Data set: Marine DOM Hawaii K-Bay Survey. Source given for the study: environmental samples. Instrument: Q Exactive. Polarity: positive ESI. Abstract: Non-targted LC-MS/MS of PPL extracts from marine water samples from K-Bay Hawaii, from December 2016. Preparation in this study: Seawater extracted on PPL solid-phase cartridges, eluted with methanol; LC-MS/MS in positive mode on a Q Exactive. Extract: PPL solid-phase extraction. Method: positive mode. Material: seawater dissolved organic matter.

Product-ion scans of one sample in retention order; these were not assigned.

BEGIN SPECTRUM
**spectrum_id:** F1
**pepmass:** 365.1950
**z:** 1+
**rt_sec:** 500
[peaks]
    x=365.198 y=100
    x=347.189 y=33
    x=101.060 y=30
    x=349.165 y=29
    x=131.086 y=28
    x=107.086 y=27
    x=121.101 y=26
    x=95.085 y=25
    x=109.065 y=24
    x=329.173 y=24
END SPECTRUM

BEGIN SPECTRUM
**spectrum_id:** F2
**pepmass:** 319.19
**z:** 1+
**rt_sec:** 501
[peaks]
    x=319.190 y=100
    x=301.179 y=70
    x=141.055 y=43
    x=163.112 y=42
    x=145.101 y=39
    x=91.054 y=28
    x=283.168 y=27
    x=121.101 y=26
    x=303.157 y=25
    x=181.122 y=23
END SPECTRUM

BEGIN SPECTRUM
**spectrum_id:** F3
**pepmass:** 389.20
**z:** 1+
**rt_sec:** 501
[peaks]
    x=389.194 y=100
    x=105.070 y=12
    x=157.101 y=11
    x=109.065 y=11
    x=107.086 y=11
    x=109.101 y=10
    x=81.070 y=10
    x=371.186 y=10
    x=93.070 y=10
    x=135.080 y=9
END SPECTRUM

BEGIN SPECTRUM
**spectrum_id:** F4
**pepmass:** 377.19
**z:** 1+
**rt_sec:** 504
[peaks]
    x=377.194 y=100
    x=361.163 y=22
    x=359.185 y=20
    x=95.086 y=20
    x=157.102 y=18
    x=315.158 y=18
    x=107.085 y=17
    x=135.080 y=17
    x=81.070 y=16
    x=299.164 y=16
END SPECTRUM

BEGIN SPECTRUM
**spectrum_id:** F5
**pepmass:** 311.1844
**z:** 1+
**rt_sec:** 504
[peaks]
    x=209.117 y=100
    x=237.112 y=70
    x=265.180 y=37
    x=293.173 y=23
    x=311.183 y=21
    x=294.221 y=17
    x=127.075 y=14
    x=95.086 y=13
    x=81.070 y=13
    x=163.112 y=13
END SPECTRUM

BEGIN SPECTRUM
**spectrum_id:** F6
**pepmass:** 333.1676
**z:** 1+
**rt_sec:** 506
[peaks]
    x=333.167 y=100
    x=133.101 y=13
    x=315.195 y=13
    x=171.117 y=13
    x=154.122 y=13
    x=119.086 y=11
    x=93.070 y=11
    x=315.157 y=10
    x=171.149 y=10
    x=91.054 y=10
END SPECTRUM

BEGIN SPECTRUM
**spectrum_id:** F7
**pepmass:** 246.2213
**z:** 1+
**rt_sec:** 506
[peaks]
    x=246.221 y=100
    x=124.087 y=29
    x=229.122 y=3
    x=187.112 y=2
    x=189.091 y=2
    x=145.101 y=1
END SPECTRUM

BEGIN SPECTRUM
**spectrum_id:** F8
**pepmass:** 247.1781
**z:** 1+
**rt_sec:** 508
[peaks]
    x=247.178 y=100
    x=124.087 y=93
    x=125.090 y=8
    x=229.122 y=7
    x=187.111 y=5
    x=148.087 y=4
    x=173.097 y=4
    x=159.117 y=4
END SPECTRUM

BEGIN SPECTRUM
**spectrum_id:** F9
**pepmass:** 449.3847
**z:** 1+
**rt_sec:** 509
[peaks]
    x=225.196 y=100
    x=226.200 y=16
    x=100.112 y=13
END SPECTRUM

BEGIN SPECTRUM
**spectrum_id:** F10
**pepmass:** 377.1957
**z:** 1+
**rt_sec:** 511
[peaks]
    x=377.193 y=100
    x=119.086 y=21
    x=95.049 y=19
    x=133.101 y=18
    x=121.101 y=18
    x=93.070 y=17
    x=359.184 y=16
    x=109.101 y=15
    x=95.085 y=15
    x=81.070 y=15
END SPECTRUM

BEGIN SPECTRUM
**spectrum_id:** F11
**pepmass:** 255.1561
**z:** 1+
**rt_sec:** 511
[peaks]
    x=255.157 y=100
    x=195.138 y=7
    x=139.075 y=1
    x=109.101 y=1
    x=196.142 y=1
    x=232.928 y=1
    x=149.133 y=1
    x=95.086 y=1
    x=151.148 y=1
    x=167.144 y=1
END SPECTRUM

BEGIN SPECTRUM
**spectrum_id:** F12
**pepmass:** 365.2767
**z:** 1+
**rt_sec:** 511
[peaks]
    x=365.277 y=100
    x=307.271 y=56
    x=126.053 y=52
    x=262.214 y=43
    x=240.232 y=32
    x=308.274 y=14
    x=263.217 y=10
    x=241.236 y=7
    x=127.056 y=2
    x=95.086 y=2
END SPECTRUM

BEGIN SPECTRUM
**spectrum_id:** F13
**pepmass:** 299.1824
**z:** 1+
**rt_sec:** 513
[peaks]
    x=299.182 y=100
    x=240.232 y=1
    x=259.128 y=1
    x=95.086 y=1
    x=282.221 y=1
    x=107.086 y=1
    x=109.101 y=1
END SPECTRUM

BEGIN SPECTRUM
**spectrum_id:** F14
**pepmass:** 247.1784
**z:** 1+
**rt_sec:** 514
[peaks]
    x=124.087 y=100
    x=247.179 y=22
    x=229.123 y=8
    x=125.091 y=8
    x=187.112 y=6
    x=173.097 y=6
    x=133.065 y=4
END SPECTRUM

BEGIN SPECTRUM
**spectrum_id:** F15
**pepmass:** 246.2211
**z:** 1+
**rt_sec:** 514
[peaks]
    x=246.222 y=100
    x=124.087 y=29
    x=229.123 y=3
    x=187.112 y=2
    x=173.096 y=2
    x=211.112 y=1
    x=148.087 y=1
    x=133.065 y=1
    x=215.106 y=1
    x=201.127 y=1
END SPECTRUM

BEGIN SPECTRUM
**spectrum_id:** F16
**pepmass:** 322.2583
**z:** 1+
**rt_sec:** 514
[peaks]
    x=129.018 y=100
    x=185.081 y=71
    x=171.138 y=15
    x=203.091 y=10
    x=157.013 y=9
    x=186.084 y=9
    x=273.149 y=6
    x=130.022 y=5
    x=215.107 y=5
    x=259.150 y=5
END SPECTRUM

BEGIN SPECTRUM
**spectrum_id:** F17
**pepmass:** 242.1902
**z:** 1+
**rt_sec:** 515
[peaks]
    x=242.190 y=100
    x=113.060 y=26
    x=201.127 y=4
    x=157.090 y=2
    x=183.117 y=2
    x=171.104 y=1
    x=95.086 y=1
    x=105.070 y=1
    x=225.091 y=1
    x=147.117 y=1
END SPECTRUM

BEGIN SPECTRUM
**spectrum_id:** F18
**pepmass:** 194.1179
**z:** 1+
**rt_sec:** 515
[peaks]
    x=194.117 y=100
    x=135.044 y=57
    x=136.047 y=6
    x=107.049 y=6
    x=121.101 y=5
    x=135.117 y=5
    x=107.086 y=4
    x=135.080 y=4
    x=177.127 y=3
    x=149.133 y=2
END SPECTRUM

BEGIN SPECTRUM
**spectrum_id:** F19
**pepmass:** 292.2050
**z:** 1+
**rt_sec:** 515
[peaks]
    x=171.138 y=100
    x=172.141 y=15
END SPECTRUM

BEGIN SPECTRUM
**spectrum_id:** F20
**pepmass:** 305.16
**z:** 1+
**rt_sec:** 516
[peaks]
    x=129.018 y=100
    x=185.081 y=37
    x=157.013 y=14
    x=228.196 y=10
    x=113.060 y=7
    x=139.003 y=7
    x=130.022 y=6
    x=186.084 y=4
    x=114.063 y=4
END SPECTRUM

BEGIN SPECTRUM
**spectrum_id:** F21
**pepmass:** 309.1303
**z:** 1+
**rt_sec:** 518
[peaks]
    x=309.131 y=100
    x=219.102 y=2
    x=292.205 y=2
    x=133.101 y=2
    x=107.085 y=2
    x=293.174 y=2
    x=119.085 y=2
    x=231.138 y=2
    x=109.101 y=2
    x=161.096 y=2
END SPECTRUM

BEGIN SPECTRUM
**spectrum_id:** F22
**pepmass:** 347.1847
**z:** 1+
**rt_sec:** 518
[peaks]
    x=347.184 y=100
    x=113.060 y=71
    x=159.117 y=27
    x=329.174 y=22
    x=119.086 y=22
    x=121.101 y=20
    x=201.128 y=18
    x=287.164 y=17
    x=133.101 y=17
    x=269.153 y=14
END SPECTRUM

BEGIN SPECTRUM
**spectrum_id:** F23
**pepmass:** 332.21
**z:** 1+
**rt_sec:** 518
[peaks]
    x=315.195 y=100
    x=113.060 y=93
    x=133.101 y=77
    x=95.086 y=75
    x=81.070 y=74
    x=91.055 y=69
    x=287.163 y=69
    x=107.086 y=66
    x=149.096 y=60
    x=287.201 y=59
END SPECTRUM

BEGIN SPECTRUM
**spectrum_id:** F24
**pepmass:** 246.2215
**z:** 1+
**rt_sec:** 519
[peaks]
    x=246.221 y=100
    x=124.087 y=32
    x=187.112 y=3
    x=229.123 y=3
    x=215.107 y=1
    x=159.117 y=1
END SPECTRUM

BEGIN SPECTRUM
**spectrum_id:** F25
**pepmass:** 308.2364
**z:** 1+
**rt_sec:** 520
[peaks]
    x=308.237 y=100
    x=291.159 y=1
    x=129.055 y=1
    x=231.138 y=1
    x=95.085 y=1
    x=273.147 y=1
    x=123.080 y=1
    x=107.086 y=1
    x=245.154 y=1
    x=189.127 y=1
END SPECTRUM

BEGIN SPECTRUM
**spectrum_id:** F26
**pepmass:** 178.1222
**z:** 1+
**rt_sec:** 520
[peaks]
    x=178.123 y=100
    x=119.049 y=51
    x=91.054 y=16
    x=120.052 y=5
    x=133.101 y=3
    x=119.085 y=3
    x=161.096 y=2
    x=137.096 y=2
    x=105.070 y=2
END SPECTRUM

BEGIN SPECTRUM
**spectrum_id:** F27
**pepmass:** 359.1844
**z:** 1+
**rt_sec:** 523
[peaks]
    x=359.183 y=100
    x=93.070 y=10
    x=119.086 y=10
    x=133.101 y=9
    x=319.187 y=9
    x=109.101 y=8
    x=313.179 y=8
    x=109.065 y=5
    x=95.049 y=5
    x=278.173 y=5
END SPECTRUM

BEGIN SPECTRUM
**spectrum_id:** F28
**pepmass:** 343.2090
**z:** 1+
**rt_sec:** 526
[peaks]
    x=343.210 y=100
    x=240.232 y=2
    x=121.101 y=1
    x=133.101 y=1
    x=107.086 y=1
    x=303.157 y=1
    x=95.086 y=1
    x=109.101 y=1
    x=184.133 y=1
    x=145.101 y=1
END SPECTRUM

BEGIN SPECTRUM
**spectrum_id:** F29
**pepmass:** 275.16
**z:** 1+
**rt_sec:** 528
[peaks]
    x=275.162 y=100
    x=257.154 y=8
    x=258.222 y=7
    x=172.133 y=7
    x=239.126 y=7
    x=257.267 y=6
    x=159.080 y=6
    x=119.086 y=6
    x=81.070 y=6
    x=159.117 y=6
END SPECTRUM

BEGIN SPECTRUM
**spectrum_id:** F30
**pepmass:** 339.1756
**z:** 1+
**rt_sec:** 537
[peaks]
    x=339.175 y=100
    x=149.023 y=41
    x=322.252 y=13
    x=177.055 y=10
    x=324.150 y=7
    x=105.033 y=3
    x=325.155 y=2
    x=130.086 y=2
    x=165.971 y=2
END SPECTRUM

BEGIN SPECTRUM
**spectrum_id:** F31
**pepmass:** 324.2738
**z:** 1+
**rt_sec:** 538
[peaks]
    x=173.154 y=100
    x=115.112 y=80
    x=307.248 y=51
    x=117.091 y=45
    x=283.134 y=19
    x=308.251 y=14
    x=174.157 y=12
    x=307.048 y=10
    x=116.115 y=10
    x=225.043 y=9
END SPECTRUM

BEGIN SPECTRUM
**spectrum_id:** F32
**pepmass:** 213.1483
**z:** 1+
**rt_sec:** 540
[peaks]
    x=139.075 y=100
    x=111.080 y=55
    x=125.060 y=51
    x=172.170 y=26
    x=213.146 y=23
    x=97.101 y=18
    x=140.079 y=11
    x=97.065 y=8
    x=83.086 y=7
    x=195.138 y=7
END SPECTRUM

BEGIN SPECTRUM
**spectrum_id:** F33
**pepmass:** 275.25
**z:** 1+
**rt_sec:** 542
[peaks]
    x=257.152 y=100
    x=105.070 y=95
    x=95.085 y=80
    x=229.158 y=78
    x=145.101 y=77
    x=187.111 y=76
    x=215.142 y=74
    x=243.100 y=72
    x=173.132 y=69
    x=159.117 y=68
END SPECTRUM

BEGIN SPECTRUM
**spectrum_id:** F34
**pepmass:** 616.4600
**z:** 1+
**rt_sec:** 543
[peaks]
    x=117.091 y=100
    x=175.133 y=37
    x=233.175 y=18
    x=115.075 y=16
    x=447.347 y=8
    x=99.081 y=6
END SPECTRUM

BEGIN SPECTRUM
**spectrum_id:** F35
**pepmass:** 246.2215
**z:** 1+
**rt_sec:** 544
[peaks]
    x=246.222 y=100
    x=124.087 y=55
    x=187.112 y=4
    x=229.122 y=4
    x=173.096 y=2
    x=159.117 y=2
END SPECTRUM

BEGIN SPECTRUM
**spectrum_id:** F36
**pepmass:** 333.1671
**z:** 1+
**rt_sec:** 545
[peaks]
    x=333.167 y=100
    x=95.086 y=11
    x=81.070 y=10
    x=315.195 y=10
    x=317.173 y=10
    x=107.086 y=9
    x=119.086 y=9
    x=247.205 y=9
    x=273.185 y=8
    x=121.101 y=8
END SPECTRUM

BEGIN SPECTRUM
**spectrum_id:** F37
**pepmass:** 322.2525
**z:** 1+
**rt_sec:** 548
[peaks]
    x=322.253 y=100
    x=281.190 y=1
    x=251.126 y=1
    x=305.174 y=1
    x=287.163 y=1
    x=259.169 y=1
    x=121.101 y=1
    x=95.086 y=1
    x=81.070 y=1
    x=245.154 y=1
END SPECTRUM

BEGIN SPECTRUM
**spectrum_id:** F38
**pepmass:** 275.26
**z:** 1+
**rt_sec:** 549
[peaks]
    x=257.153 y=100
    x=215.106 y=85
    x=91.039 y=81
    x=95.085 y=80
    x=113.059 y=76
    x=215.143 y=70
    x=231.137 y=70
    x=171.116 y=68
    x=173.095 y=66
    x=201.127 y=62
END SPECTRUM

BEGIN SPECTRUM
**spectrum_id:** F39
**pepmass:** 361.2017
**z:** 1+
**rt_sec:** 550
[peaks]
    x=361.199 y=100
    x=119.085 y=21
    x=95.086 y=20
    x=109.101 y=18
    x=343.189 y=16
    x=133.101 y=15
    x=157.101 y=15
    x=183.102 y=15
    x=121.101 y=15
    x=107.086 y=15
END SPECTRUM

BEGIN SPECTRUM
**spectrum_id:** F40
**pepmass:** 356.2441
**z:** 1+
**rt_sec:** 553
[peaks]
    x=237.112 y=100
    x=209.117 y=77
    x=311.184 y=47
    x=255.122 y=32
    x=238.116 y=19
    x=293.175 y=17
    x=210.120 y=14
    x=312.186 y=12
    x=338.283 y=9
    x=240.233 y=8
END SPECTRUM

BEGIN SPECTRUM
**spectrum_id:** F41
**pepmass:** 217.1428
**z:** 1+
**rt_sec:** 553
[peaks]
    x=125.096 y=100
    x=97.101 y=71
    x=203.128 y=50
    x=107.086 y=30
    x=135.081 y=22
    x=83.086 y=21
    x=153.091 y=18
    x=126.100 y=12
    x=157.123 y=8
    x=204.131 y=8
END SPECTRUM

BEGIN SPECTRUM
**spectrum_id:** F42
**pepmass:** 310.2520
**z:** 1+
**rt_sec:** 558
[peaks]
    x=310.252 y=100
    x=209.117 y=16
    x=237.112 y=14
    x=255.123 y=3
    x=153.055 y=1
    x=293.175 y=1
    x=181.050 y=1
    x=191.106 y=1
    x=111.044 y=1
END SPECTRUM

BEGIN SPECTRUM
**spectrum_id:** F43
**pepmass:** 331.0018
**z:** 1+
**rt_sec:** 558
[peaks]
    x=98.984 y=100
    x=176.989 y=12
    x=174.992 y=6
END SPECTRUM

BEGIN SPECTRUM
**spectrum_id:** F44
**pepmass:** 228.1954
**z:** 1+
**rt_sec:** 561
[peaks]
    x=95.086 y=100
    x=109.101 y=67
    x=175.148 y=64
    x=81.070 y=44
    x=83.086 y=38
    x=97.101 y=28
    x=193.159 y=27
    x=133.101 y=22
    x=119.086 y=18
    x=176.152 y=13
END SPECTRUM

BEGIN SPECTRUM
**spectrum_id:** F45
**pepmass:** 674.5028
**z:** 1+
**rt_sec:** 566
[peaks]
    x=117.091 y=100
    x=175.133 y=36
    x=233.175 y=13
    x=115.075 y=10
    x=447.347 y=7
    x=118.095 y=6
    x=99.080 y=4
END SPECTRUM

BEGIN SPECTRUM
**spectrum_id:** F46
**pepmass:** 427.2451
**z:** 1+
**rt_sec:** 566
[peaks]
    x=214.126 y=100
    x=102.001 y=48
    x=215.129 y=15
END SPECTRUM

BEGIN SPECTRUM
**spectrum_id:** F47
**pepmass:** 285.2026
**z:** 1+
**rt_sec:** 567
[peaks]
    x=285.204 y=100
    x=109.028 y=16
    x=81.034 y=1
    x=125.060 y=1
    x=110.032 y=1
END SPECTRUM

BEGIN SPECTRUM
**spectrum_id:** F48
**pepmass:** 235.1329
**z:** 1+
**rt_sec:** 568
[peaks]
    x=235.133 y=100
    x=179.070 y=73
    x=217.123 y=14
    x=161.060 y=12
    x=180.074 y=11
    x=151.076 y=9
    x=189.127 y=7
    x=194.117 y=6
    x=107.070 y=5
    x=175.112 y=5
END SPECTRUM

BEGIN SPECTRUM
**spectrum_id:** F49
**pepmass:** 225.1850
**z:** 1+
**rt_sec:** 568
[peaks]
    x=137.096 y=100
    x=109.101 y=59
    x=109.065 y=50
    x=123.080 y=22
    x=95.086 y=20
    x=81.070 y=18
    x=151.112 y=16
    x=138.100 y=12
    x=123.117 y=12
    x=207.175 y=11
END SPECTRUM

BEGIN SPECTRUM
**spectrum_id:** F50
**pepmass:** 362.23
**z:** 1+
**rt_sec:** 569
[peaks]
    x=362.231 y=100
    x=90.977 y=12
    x=249.110 y=11
    x=109.029 y=10
    x=119.085 y=8
    x=266.094 y=7
    x=158.964 y=7
    x=133.101 y=7
    x=137.096 y=7
    x=145.101 y=7
END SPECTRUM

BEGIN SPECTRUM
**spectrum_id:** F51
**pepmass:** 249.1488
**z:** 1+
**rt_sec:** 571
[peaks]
    x=249.149 y=100
    x=147.080 y=14
    x=115.075 y=11
    x=193.086 y=8
    x=175.076 y=6
    x=119.086 y=5
    x=231.138 y=4
    x=165.091 y=4
    x=148.084 y=2
    x=175.058 y=2
END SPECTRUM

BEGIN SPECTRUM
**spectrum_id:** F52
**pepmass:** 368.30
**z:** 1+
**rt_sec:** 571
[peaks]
    x=89.060 y=100
    x=368.295 y=98
    x=133.086 y=65
    x=239.149 y=52
    x=350.285 y=26
    x=351.277 y=17
    x=177.112 y=11
    x=240.153 y=8
    x=195.122 y=6
    x=151.097 y=6
END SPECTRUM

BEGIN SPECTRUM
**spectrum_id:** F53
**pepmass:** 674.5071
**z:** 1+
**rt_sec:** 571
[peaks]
    x=117.091 y=100
    x=175.133 y=39
    x=115.075 y=20
    x=233.175 y=14
    x=447.348 y=10
    x=118.094 y=7
    x=99.080 y=7
    x=176.136 y=6
    x=101.096 y=5
    x=81.070 y=4
END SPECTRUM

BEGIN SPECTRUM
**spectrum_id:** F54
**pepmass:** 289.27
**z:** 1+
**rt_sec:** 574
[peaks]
    x=289.272 y=100
    x=151.075 y=2
    x=271.170 y=1
    x=107.086 y=1
    x=273.185 y=1
    x=166.098 y=1
    x=133.101 y=1
    x=109.101 y=1
    x=90.977 y=1
    x=119.085 y=1
END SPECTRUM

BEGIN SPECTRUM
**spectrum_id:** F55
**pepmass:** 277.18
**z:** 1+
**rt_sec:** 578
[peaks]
    x=277.184 y=100
    x=95.086 y=96
    x=85.029 y=89
    x=109.101 y=83
    x=107.086 y=80
    x=81.070 y=76
    x=133.101 y=74
    x=259.170 y=72
    x=119.085 y=71
    x=121.101 y=69
END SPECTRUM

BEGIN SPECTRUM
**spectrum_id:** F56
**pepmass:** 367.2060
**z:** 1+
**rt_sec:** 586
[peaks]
    x=367.206 y=100
    x=350.285 y=9
    x=352.182 y=6
    x=353.186 y=2
    x=351.175 y=2
    x=337.159 y=2
    x=133.065 y=1
    x=327.194 y=1
    x=95.086 y=1
    x=324.151 y=1
END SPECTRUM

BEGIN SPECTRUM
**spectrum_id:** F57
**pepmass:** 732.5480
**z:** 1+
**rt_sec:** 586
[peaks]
    x=117.091 y=100
    x=175.133 y=39
    x=115.075 y=14
    x=233.175 y=12
    x=447.347 y=8
    x=118.094 y=6
    x=99.080 y=5
    x=101.096 y=4
END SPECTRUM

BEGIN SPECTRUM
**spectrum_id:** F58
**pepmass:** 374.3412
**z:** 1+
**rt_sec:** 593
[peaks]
    x=374.341 y=100
    x=85.101 y=12
    x=114.128 y=10
    x=135.080 y=3
    x=356.331 y=3
    x=166.123 y=2
    x=248.200 y=2
    x=119.086 y=1
    x=126.127 y=1
    x=133.101 y=1
END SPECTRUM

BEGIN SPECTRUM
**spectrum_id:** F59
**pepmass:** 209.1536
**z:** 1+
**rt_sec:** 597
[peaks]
    x=154.042 y=100
    x=209.154 y=68
    x=150.066 y=12
    x=168.077 y=10
    x=107.085 y=6
    x=111.117 y=5
    x=121.101 y=4
END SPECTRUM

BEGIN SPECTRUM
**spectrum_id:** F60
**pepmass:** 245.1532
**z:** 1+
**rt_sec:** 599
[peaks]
    x=245.154 y=100
    x=159.117 y=40
    x=91.054 y=22
    x=227.143 y=20
    x=185.132 y=14
    x=81.070 y=11
    x=163.076 y=8
    x=105.033 y=7
    x=87.044 y=6
    x=157.101 y=6
END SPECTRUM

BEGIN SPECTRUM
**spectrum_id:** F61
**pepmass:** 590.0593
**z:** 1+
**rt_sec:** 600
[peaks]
    x=334.235 y=100
    x=335.238 y=27
    x=314.283 y=7
    x=104.107 y=7
    x=121.065 y=5
    x=107.086 y=5
    x=462.147 y=4
    x=89.060 y=4
END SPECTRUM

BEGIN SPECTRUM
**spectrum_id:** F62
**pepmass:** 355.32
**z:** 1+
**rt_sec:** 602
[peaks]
    x=355.319 y=100
    x=338.285 y=2
    x=149.023 y=1
    x=177.054 y=1
END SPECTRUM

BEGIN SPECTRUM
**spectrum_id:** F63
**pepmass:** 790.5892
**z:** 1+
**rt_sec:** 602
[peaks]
    x=117.091 y=100
    x=175.133 y=38
    x=115.075 y=15
    x=233.174 y=12
    x=447.347 y=9
    x=99.080 y=6
    x=101.096 y=5
    x=118.094 y=4
END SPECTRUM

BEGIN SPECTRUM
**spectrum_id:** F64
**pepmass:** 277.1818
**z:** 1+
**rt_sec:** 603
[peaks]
    x=165.055 y=100
    x=147.044 y=71
    x=221.117 y=48
    x=203.106 y=18
    x=189.073 y=15
    x=203.088 y=15
    x=166.058 y=12
    x=175.058 y=9
    x=222.121 y=9
    x=148.047 y=8
END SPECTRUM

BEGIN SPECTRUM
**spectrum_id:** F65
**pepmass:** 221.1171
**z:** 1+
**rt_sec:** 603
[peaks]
    x=147.044 y=100
    x=165.055 y=49
    x=203.107 y=15
    x=148.047 y=14
    x=119.049 y=7
    x=175.149 y=7
    x=166.058 y=7
    x=221.117 y=6
    x=119.086 y=5
    x=203.143 y=5
END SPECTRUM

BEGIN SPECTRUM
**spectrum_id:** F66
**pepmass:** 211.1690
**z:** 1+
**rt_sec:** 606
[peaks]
    x=211.169 y=100
    x=95.086 y=93
    x=109.101 y=71
    x=123.080 y=56
    x=165.164 y=32
    x=123.117 y=30
    x=83.086 y=27
    x=127.075 y=26
    x=141.091 y=25
    x=97.101 y=25
END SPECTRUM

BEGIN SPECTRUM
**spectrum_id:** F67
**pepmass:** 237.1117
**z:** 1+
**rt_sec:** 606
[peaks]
    x=209.117 y=100
    x=111.044 y=25
    x=153.055 y=23
    x=191.107 y=19
    x=181.122 y=18
    x=210.121 y=17
    x=237.108 y=11
    x=125.060 y=9
    x=181.050 y=9
    x=83.049 y=6
END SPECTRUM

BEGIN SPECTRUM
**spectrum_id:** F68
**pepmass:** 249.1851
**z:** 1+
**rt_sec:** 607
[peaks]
    x=249.184 y=100
    x=233.153 y=8
    x=81.070 y=5
    x=133.101 y=5
    x=121.101 y=5
    x=107.085 y=4
    x=95.086 y=4
    x=119.086 y=4
    x=189.127 y=4
    x=217.123 y=4
END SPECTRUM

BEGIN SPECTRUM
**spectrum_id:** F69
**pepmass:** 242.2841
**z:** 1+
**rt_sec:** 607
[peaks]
    x=242.284 y=100
    x=85.101 y=15
    x=201.204 y=2
    x=86.105 y=1
END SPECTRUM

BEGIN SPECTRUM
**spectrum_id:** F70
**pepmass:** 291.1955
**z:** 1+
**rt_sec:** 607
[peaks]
    x=249.185 y=100
    x=291.196 y=37
    x=250.188 y=24
END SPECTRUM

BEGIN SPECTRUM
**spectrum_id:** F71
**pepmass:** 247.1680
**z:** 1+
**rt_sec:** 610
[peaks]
    x=124.087 y=100
    x=247.169 y=23
    x=125.091 y=8
    x=177.091 y=5
END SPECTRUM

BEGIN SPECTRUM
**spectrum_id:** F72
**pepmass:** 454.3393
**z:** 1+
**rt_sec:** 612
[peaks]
    x=185.154 y=100
    x=186.157 y=14
    x=100.112 y=10
    x=103.075 y=5
END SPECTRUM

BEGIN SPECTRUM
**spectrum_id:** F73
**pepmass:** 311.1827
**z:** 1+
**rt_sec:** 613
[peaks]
    x=98.984 y=100
    x=311.182 y=60
    x=177.091 y=22
    x=155.047 y=20
    x=211.109 y=15
    x=267.172 y=11
    x=95.086 y=5
    x=105.070 y=4
    x=267.268 y=4
END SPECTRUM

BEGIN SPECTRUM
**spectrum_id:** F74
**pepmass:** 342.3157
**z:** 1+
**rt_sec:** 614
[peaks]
    x=342.316 y=100
    x=95.086 y=1
    x=301.156 y=1
    x=325.256 y=1
    x=109.101 y=1
END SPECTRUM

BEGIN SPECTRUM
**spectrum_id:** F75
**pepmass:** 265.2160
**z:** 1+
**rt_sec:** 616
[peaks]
    x=203.179 y=100
    x=265.216 y=24
    x=204.183 y=23
    x=147.117 y=21
    x=133.101 y=16
    x=121.101 y=16
    x=95.086 y=15
    x=221.190 y=15
    x=81.070 y=15
    x=109.101 y=13
END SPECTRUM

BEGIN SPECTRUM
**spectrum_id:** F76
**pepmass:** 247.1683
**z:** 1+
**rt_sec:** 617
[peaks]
    x=124.087 y=100
    x=247.169 y=24
    x=125.091 y=8
    x=148.087 y=6
END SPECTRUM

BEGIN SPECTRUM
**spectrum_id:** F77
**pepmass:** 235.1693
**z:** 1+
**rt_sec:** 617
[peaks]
    x=235.169 y=100
    x=179.107 y=28
    x=180.110 y=4
    x=123.044 y=2
END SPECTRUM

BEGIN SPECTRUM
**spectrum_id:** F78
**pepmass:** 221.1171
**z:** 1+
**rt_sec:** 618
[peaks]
    x=85.029 y=100
    x=175.112 y=50
    x=221.117 y=39
    x=161.096 y=24
    x=133.101 y=23
    x=119.086 y=14
    x=81.070 y=14
    x=147.117 y=13
    x=165.055 y=13
    x=176.115 y=12
END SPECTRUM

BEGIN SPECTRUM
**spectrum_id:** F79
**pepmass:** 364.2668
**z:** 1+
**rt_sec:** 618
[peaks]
    x=229.144 y=100
    x=230.147 y=17
    x=125.096 y=11
    x=259.154 y=9
    x=97.101 y=7
    x=203.127 y=4
END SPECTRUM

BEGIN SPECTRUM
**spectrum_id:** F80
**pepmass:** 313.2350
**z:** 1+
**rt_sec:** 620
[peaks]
    x=313.235 y=100
    x=296.331 y=2
    x=81.070 y=1
    x=109.101 y=1
    x=95.086 y=1
    x=127.112 y=1
    x=107.085 y=1
    x=167.107 y=1
    x=135.080 y=1
    x=170.154 y=1
END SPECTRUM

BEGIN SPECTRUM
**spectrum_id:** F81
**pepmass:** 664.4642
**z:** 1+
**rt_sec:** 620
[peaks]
    x=89.060 y=100
    x=133.086 y=66
    x=277.216 y=35
    x=233.190 y=26
    x=87.044 y=21
    x=177.112 y=20
    x=121.065 y=20
    x=147.080 y=13
    x=165.091 y=13
    x=131.070 y=8
END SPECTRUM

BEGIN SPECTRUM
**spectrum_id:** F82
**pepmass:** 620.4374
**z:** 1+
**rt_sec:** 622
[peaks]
    x=89.060 y=100
    x=133.086 y=70
    x=277.216 y=41
    x=233.190 y=28
    x=121.065 y=24
    x=177.112 y=23
    x=87.044 y=18
    x=165.091 y=17
    x=603.410 y=14
    x=147.080 y=13
END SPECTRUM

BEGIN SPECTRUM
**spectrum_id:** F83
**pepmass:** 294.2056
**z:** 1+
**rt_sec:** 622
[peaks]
    x=221.117 y=100
    x=203.107 y=40
    x=161.096 y=37
    x=222.121 y=19
    x=165.055 y=19
    x=179.107 y=10
    x=175.112 y=10
    x=204.110 y=8
    x=162.099 y=5
END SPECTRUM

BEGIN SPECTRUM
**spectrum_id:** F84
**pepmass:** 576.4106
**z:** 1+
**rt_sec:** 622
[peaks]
    x=89.060 y=100
    x=133.086 y=74
    x=277.216 y=40
    x=121.065 y=31
    x=233.190 y=28
    x=165.091 y=23
    x=177.112 y=19
    x=559.384 y=17
    x=87.044 y=15
    x=147.080 y=13
END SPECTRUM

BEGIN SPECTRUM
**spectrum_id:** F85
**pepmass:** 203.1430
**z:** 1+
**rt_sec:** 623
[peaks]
    x=203.143 y=100
    x=185.132 y=31
    x=170.109 y=13
    x=186.136 y=6
    x=157.101 y=6
    x=161.096 y=3
    x=119.085 y=3
    x=161.132 y=3
    x=171.112 y=2
END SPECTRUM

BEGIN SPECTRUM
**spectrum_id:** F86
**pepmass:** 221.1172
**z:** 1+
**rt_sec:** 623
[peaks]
    x=161.096 y=100
    x=221.117 y=97
    x=165.055 y=67
    x=179.107 y=59
    x=175.112 y=26
    x=203.107 y=21
    x=162.099 y=16
    x=137.060 y=15
    x=180.110 y=11
    x=133.101 y=10
END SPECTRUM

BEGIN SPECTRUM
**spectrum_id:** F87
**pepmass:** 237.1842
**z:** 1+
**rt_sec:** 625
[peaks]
    x=237.185 y=100
    x=151.075 y=19
    x=181.122 y=12
    x=167.107 y=11
    x=166.099 y=11
    x=121.101 y=9
    x=153.091 y=6
    x=107.086 y=6
    x=152.083 y=5
    x=180.114 y=5
END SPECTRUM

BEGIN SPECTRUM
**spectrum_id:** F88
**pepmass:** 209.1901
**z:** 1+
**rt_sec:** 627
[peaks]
    x=209.190 y=100
    x=167.143 y=30
    x=153.128 y=24
    x=111.081 y=18
    x=125.096 y=15
    x=95.086 y=13
    x=83.049 y=11
    x=168.077 y=10
    x=135.117 y=10
    x=150.066 y=8
END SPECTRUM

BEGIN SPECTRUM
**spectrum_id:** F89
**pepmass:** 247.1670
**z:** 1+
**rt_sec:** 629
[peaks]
    x=124.087 y=100
    x=225.043 y=90
    x=227.022 y=16
    x=125.091 y=8
    x=247.169 y=6
END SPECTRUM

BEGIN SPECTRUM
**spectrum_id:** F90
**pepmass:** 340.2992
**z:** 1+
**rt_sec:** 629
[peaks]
    x=340.300 y=100
    x=301.059 y=67
    x=302.059 y=22
    x=285.028 y=11
    x=283.048 y=5
    x=300.060 y=4
    x=95.086 y=4
    x=286.027 y=4
    x=133.065 y=3
    x=268.996 y=3
END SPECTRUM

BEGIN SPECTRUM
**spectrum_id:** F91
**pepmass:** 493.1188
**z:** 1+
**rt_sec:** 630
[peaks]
    x=357.147 y=100
    x=358.150 y=24
    x=430.136 y=9
    x=448.146 y=9
    x=425.134 y=8
END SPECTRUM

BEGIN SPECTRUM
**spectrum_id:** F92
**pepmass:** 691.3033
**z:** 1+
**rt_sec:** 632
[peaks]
    x=357.147 y=100
    x=691.304 y=23
    x=358.151 y=20
    x=383.204 y=5
END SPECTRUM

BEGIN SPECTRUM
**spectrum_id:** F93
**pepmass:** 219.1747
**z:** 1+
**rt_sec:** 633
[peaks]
    x=219.175 y=100
    x=203.143 y=16
    x=204.147 y=3
    x=121.101 y=2
    x=149.096 y=1
    x=119.086 y=1
    x=161.132 y=1
    x=133.101 y=1
    x=148.088 y=1
    x=159.117 y=1
END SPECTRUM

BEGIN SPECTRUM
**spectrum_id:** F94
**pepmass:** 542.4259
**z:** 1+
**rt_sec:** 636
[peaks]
    x=89.060 y=100
    x=133.086 y=55
    x=85.101 y=18
    x=177.112 y=15
    x=525.400 y=11
    x=447.346 y=8
    x=371.227 y=8
    x=87.044 y=7
    x=90.063 y=5
    x=243.232 y=4
END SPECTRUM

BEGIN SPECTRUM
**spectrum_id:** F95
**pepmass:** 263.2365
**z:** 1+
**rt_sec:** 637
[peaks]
    x=95.086 y=100
    x=263.237 y=98
    x=81.070 y=94
    x=109.101 y=73
    x=245.226 y=41
    x=123.117 y=29
    x=121.101 y=27
    x=133.101 y=25
    x=107.086 y=22
    x=93.070 y=20
END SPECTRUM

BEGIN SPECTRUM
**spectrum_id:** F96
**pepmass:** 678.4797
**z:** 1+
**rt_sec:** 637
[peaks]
    x=89.060 y=100
    x=133.086 y=75
    x=291.231 y=32
    x=87.044 y=24
    x=177.112 y=21
    x=247.206 y=21
    x=85.101 y=20
    x=121.065 y=16
    x=131.070 y=11
    x=147.080 y=11
END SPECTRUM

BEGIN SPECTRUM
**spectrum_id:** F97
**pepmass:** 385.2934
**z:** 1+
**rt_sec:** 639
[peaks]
    x=385.294 y=100
    x=349.235 y=41
    x=350.239 y=12
    x=295.226 y=4
    x=277.216 y=2
    x=141.125 y=2
END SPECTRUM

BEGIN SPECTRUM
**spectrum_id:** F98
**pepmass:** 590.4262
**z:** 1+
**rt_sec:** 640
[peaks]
    x=89.060 y=100
    x=133.086 y=72
    x=291.232 y=39
    x=121.065 y=24
    x=177.112 y=22
    x=247.206 y=21
    x=85.101 y=20
    x=165.091 y=18
    x=87.044 y=14
    x=147.080 y=12
END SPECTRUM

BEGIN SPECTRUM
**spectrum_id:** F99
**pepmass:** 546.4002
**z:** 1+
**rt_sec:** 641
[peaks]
    x=89.060 y=100
    x=133.086 y=72
    x=121.065 y=36
    x=291.231 y=35
    x=247.206 y=25
    x=85.101 y=24
    x=165.091 y=24
    x=177.112 y=20
    x=403.233 y=17
    x=529.374 y=16
END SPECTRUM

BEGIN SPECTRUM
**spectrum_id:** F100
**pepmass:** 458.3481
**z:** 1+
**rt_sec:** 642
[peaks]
    x=89.060 y=100
    x=315.180 y=96
    x=121.065 y=85
    x=133.086 y=71
    x=165.091 y=57
    x=85.101 y=27
    x=209.117 y=23
    x=441.321 y=22
    x=316.183 y=22
    x=291.231 y=21
END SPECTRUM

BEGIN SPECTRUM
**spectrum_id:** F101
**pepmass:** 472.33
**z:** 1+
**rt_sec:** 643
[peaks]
    x=237.112 y=100
    x=293.174 y=60
    x=209.117 y=44
    x=238.115 y=17
    x=294.178 y=13
    x=181.050 y=8
    x=219.101 y=6
    x=210.121 y=6
    x=191.106 y=5
    x=337.083 y=5
END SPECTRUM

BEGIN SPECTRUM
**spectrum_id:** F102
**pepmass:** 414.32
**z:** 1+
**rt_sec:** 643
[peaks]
    x=271.154 y=100
    x=121.065 y=67
    x=89.060 y=54
    x=165.091 y=43
    x=133.086 y=30
    x=85.101 y=21
    x=272.157 y=18
    x=209.117 y=15
    x=231.138 y=14
    x=93.070 y=10
END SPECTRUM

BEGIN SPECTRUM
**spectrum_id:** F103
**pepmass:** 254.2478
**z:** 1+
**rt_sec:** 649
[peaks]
    x=254.247 y=100
    x=83.086 y=45
    x=97.101 y=39
    x=219.211 y=35
    x=237.221 y=27
    x=81.070 y=24
    x=95.085 y=23
    x=135.117 y=21
    x=213.037 y=21
    x=121.101 y=21
END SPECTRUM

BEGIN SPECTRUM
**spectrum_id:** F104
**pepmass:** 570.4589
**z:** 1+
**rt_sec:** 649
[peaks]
    x=89.060 y=100
    x=133.086 y=72
    x=177.112 y=24
    x=85.101 y=24
    x=553.432 y=11
    x=371.229 y=11
    x=87.044 y=6
    x=117.091 y=6
    x=90.063 y=5
    x=554.434 y=5
END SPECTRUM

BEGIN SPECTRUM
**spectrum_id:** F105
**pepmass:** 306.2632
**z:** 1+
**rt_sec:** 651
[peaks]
    x=171.138 y=100
    x=199.169 y=27
    x=172.141 y=14
    x=200.173 y=5
END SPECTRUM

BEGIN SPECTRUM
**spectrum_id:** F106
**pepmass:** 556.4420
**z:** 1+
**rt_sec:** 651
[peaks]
    x=89.060 y=100
    x=133.086 y=59
    x=85.101 y=18
    x=177.112 y=16
    x=87.044 y=15
    x=117.091 y=7
    x=539.414 y=7
    x=257.247 y=5
    x=371.227 y=5
    x=447.348 y=4
END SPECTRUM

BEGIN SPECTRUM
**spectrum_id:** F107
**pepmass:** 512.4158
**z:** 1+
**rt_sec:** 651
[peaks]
    x=89.060 y=100
    x=133.086 y=54
    x=85.101 y=17
    x=177.112 y=17
    x=495.389 y=9
    x=327.201 y=8
    x=257.247 y=6
    x=117.091 y=5
    x=90.063 y=5
    x=496.392 y=4
END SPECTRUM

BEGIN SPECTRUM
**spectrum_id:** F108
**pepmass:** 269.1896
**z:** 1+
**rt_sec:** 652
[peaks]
    x=269.189 y=100
    x=95.086 y=15
    x=175.112 y=8
    x=213.127 y=7
    x=81.070 y=3
    x=83.086 y=3
    x=121.101 y=3
    x=93.070 y=3
    x=187.112 y=2
    x=107.085 y=2
END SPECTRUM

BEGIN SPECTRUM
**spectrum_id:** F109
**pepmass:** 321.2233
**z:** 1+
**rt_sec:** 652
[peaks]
    x=299.061 y=100
    x=321.224 y=71
    x=283.030 y=16
    x=281.050 y=8
    x=271.242 y=4
    x=266.999 y=4
END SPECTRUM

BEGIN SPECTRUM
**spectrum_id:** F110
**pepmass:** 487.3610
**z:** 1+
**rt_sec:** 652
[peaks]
    x=487.111 y=100
    x=487.361 y=47
END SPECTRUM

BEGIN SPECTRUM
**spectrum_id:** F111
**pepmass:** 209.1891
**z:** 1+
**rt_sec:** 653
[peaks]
    x=209.190 y=100
    x=135.117 y=71
    x=125.096 y=69
    x=153.127 y=58
    x=107.086 y=45
    x=168.077 y=38
    x=111.080 y=31
    x=167.143 y=29
    x=95.086 y=27
    x=109.101 y=20
END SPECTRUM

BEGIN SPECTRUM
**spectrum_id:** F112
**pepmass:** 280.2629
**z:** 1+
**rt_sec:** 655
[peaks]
    x=263.237 y=100
    x=95.086 y=99
    x=81.070 y=89
    x=109.101 y=74
    x=280.263 y=71
    x=245.226 y=68
    x=83.086 y=60
    x=97.101 y=48
    x=123.117 y=40
    x=121.101 y=32
END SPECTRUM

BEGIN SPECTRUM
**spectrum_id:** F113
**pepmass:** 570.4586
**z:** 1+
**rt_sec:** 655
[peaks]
    x=89.060 y=100
    x=133.086 y=72
    x=177.112 y=26
    x=85.101 y=20
    x=371.227 y=17
    x=553.428 y=6
    x=87.044 y=6
    x=447.347 y=6
    x=221.138 y=5
    x=117.091 y=5
END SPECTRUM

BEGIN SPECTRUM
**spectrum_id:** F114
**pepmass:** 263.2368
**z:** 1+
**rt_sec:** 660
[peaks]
    x=263.237 y=100
    x=95.086 y=83
    x=81.070 y=79
    x=109.101 y=59
    x=123.117 y=30
    x=245.227 y=26
    x=121.101 y=19
    x=93.070 y=17
    x=107.086 y=16
    x=133.101 y=15
END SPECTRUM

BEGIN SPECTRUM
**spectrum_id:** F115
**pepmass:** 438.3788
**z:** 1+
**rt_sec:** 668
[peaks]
    x=371.163 y=100
    x=89.060 y=28
    x=133.086 y=16
    x=239.149 y=10
    x=357.147 y=7
    x=421.353 y=5
    x=85.101 y=4
END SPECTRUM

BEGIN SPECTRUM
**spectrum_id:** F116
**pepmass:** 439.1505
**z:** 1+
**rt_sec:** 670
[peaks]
    x=371.163 y=100
    x=372.166 y=28
    x=399.177 y=21
    x=87.044 y=13
    x=161.096 y=7
    x=357.147 y=6
    x=231.174 y=5
    x=162.100 y=4
END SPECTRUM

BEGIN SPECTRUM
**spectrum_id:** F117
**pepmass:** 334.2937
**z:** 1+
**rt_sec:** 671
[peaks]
    x=199.169 y=100
    x=200.173 y=16
END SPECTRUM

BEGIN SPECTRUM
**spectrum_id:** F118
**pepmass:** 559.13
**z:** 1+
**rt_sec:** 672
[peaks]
    x=559.132 y=100
    x=131.049 y=1
    x=358.067 y=1
    x=91.057 y=1
    x=359.066 y=1
END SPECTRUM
